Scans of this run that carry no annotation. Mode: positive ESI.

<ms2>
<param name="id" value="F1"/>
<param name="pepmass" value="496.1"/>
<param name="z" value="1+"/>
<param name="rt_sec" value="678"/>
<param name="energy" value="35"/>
<mz_array>193.1 303.1 322.1 323.0 367.1 368.1 477.0</mz_array>
<intensity_array>208 64 999 121 854 104 45</intensity_array>
</ms2>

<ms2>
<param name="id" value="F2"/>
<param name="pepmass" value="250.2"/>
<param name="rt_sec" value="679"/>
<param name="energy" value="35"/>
<mz_array>101.0 115.0 116.1 117.1 173.0 174.0 175.0 230.9</mz_array>
<intensity_array>68 302 41 109 999 110 93 76</intensity_array>
</ms2>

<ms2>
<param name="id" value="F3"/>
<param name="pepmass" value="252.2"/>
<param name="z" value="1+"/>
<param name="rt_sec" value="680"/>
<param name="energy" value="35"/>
<mz_array>175.2 207.1 208.1</mz_array>
<intensity_array>43 999 87</intensity_array>
</ms2>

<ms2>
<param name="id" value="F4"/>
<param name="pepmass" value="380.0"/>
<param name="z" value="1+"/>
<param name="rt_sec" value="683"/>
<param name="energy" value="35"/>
<mz_array>219.1 309.9 310.9 311.9 312.9</mz_array>
<intensity_array>70 166 424 999 129</intensity_array>
</ms2>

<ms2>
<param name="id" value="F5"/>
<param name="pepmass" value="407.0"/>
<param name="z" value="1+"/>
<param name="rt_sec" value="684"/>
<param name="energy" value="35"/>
<mz_array>215.0 277.1 389.0</mz_array>
<intensity_array>999 47 81</intensity_array>
</ms2>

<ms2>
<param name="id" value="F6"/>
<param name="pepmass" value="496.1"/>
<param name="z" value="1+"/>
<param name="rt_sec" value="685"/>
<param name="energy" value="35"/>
<mz_array>193.1 303.3 322.1 323.3 367.1 368.1</mz_array>
<intensity_array>239 75 999 112 779 107</intensity_array>
</ms2>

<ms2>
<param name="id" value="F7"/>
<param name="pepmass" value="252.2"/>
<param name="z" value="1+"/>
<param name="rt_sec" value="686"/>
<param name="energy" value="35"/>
<mz_array>175.2 207.0 208.1</mz_array>
<intensity_array>69 999 104</intensity_array>
</ms2>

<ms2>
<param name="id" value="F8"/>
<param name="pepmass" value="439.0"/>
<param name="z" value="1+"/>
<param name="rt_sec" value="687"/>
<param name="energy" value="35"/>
<mz_array>332.9 377.0 393.9 394.9 402.9 420.0 420.9 421.9</mz_array>
<intensity_array>76 49 999 156 99 71 835 128</intensity_array>
</ms2>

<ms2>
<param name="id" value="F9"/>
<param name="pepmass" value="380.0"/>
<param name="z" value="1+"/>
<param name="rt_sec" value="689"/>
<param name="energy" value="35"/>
<mz_array>219.1 310.0 311.0 311.9 312.9</mz_array>
<intensity_array>198 193 408 999 131</intensity_array>
</ms2>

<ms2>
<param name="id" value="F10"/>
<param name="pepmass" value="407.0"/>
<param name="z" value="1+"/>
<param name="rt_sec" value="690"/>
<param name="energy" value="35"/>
<mz_array>215.0 388.9</mz_array>
<intensity_array>999 44</intensity_array>
</ms2>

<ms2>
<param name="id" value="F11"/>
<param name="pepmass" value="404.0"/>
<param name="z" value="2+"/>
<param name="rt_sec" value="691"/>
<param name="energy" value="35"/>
<mz_array>308.0</mz_array>
<intensity_array>999</intensity_array>
</ms2>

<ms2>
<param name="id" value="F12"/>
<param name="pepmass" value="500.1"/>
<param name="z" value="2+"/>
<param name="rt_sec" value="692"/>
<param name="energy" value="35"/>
<mz_array>307.9 324.1 369.1 403.7</mz_array>
<intensity_array>530 113 107 999</intensity_array>
</ms2>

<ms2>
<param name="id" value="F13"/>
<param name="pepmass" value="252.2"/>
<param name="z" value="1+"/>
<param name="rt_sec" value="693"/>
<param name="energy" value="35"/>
<mz_array>175.0 207.0 208.0</mz_array>
<intensity_array>67 999 92</intensity_array>
</ms2>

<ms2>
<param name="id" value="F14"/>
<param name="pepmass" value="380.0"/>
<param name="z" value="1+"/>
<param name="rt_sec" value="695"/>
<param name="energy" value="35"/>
<mz_array>219.1 309.9 310.9 311.9 312.9</mz_array>
<intensity_array>340 177 444 999 128</intensity_array>
</ms2>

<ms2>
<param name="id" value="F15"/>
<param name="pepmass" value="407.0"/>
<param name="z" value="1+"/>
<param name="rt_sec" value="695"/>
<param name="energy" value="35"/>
<mz_array>215.1 388.9</mz_array>
<intensity_array>999 42</intensity_array>
</ms2>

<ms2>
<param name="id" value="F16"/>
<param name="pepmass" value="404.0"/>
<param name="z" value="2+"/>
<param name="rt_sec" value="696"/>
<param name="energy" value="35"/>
<mz_array>308.0 308.6 387.0</mz_array>
<intensity_array>999 71 45</intensity_array>
</ms2>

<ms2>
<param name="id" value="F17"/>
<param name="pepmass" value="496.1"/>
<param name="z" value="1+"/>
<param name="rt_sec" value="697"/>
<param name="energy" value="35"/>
<mz_array>193.1 303.2 322.1 323.1 367.1 368.1</mz_array>
<intensity_array>214 83 999 107 815 93</intensity_array>
</ms2>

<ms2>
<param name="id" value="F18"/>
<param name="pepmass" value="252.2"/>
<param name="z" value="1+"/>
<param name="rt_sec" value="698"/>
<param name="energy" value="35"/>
<mz_array>175.2 207.1 208.2</mz_array>
<intensity_array>42 999 103</intensity_array>
</ms2>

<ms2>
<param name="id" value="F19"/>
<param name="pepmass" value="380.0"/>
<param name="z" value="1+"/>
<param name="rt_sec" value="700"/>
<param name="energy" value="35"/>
<mz_array>219.1 310.1 311.0 311.9 313.0</mz_array>
<intensity_array>205 245 390 999 138</intensity_array>
</ms2>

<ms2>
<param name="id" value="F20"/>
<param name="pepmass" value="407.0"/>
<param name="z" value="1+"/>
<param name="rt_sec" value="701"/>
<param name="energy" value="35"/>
<mz_array>215.1 389.0</mz_array>
<intensity_array>999 65</intensity_array>
</ms2>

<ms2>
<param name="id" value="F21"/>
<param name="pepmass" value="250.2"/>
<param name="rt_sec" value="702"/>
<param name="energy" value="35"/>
<mz_array>101.0 115.0 117.0 173.0 174.0 175.0 231.1</mz_array>
<intensity_array>43 316 117 999 110 78 47</intensity_array>
</ms2>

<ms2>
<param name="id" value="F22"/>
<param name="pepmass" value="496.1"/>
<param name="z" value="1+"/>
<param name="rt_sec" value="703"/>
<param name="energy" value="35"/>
<mz_array>193.2 303.2 322.1 323.1 367.1 368.1</mz_array>
<intensity_array>274 45 999 114 839 107</intensity_array>
</ms2>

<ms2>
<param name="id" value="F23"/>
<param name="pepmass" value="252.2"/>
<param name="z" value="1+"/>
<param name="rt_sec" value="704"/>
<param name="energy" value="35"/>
<mz_array>175.1 207.0 208.0</mz_array>
<intensity_array>45 999 102</intensity_array>
</ms2>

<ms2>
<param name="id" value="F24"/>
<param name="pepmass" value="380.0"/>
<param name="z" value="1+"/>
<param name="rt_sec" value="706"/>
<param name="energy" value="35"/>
<mz_array>219.1 309.9 310.9 311.9 312.9</mz_array>
<intensity_array>114 167 404 999 106</intensity_array>
</ms2>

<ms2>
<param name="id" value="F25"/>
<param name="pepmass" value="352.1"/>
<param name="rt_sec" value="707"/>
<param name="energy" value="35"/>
<mz_array>193.1 205.1 223.0 322.1 323.1 334.1</mz_array>
<intensity_array>136 110 145 999 105 53</intensity_array>
</ms2>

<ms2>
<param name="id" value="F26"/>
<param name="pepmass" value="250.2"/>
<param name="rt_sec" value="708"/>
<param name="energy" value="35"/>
<mz_array>101.1 115.0 117.0 173.0 174.1 175.1 230.9</mz_array>
<intensity_array>44 308 93 999 85 65 56</intensity_array>
</ms2>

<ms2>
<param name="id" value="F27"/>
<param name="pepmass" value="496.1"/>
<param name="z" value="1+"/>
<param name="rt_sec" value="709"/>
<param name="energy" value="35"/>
<mz_array>193.1 322.1 323.1 367.1 368.1</mz_array>
<intensity_array>220 999 114 819 90</intensity_array>
</ms2>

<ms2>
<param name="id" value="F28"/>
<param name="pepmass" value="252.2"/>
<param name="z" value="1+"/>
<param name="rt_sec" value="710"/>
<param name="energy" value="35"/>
<mz_array>175.0 207.1 208.0</mz_array>
<intensity_array>50 999 87</intensity_array>
</ms2>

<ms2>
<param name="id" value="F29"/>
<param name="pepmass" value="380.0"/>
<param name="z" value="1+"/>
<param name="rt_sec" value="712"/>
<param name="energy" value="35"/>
<mz_array>219.1 310.0 311.0 312.0 313.0</mz_array>
<intensity_array>224 170 435 999 153</intensity_array>
</ms2>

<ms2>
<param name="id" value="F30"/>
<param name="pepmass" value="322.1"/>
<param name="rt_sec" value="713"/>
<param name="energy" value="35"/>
<mz_array>158.0 176.1 193.1 194.1 233.0 304.1</mz_array>
<intensity_array>55 110 999 46 44 76</intensity_array>
</ms2>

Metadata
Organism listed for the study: Lotus japonicus
MS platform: LTQ-FT (Thermo Fisher Scientific)
Sample: tissue: leaf; organism: Lotus japonicus; ecotype: B-129
Dataset: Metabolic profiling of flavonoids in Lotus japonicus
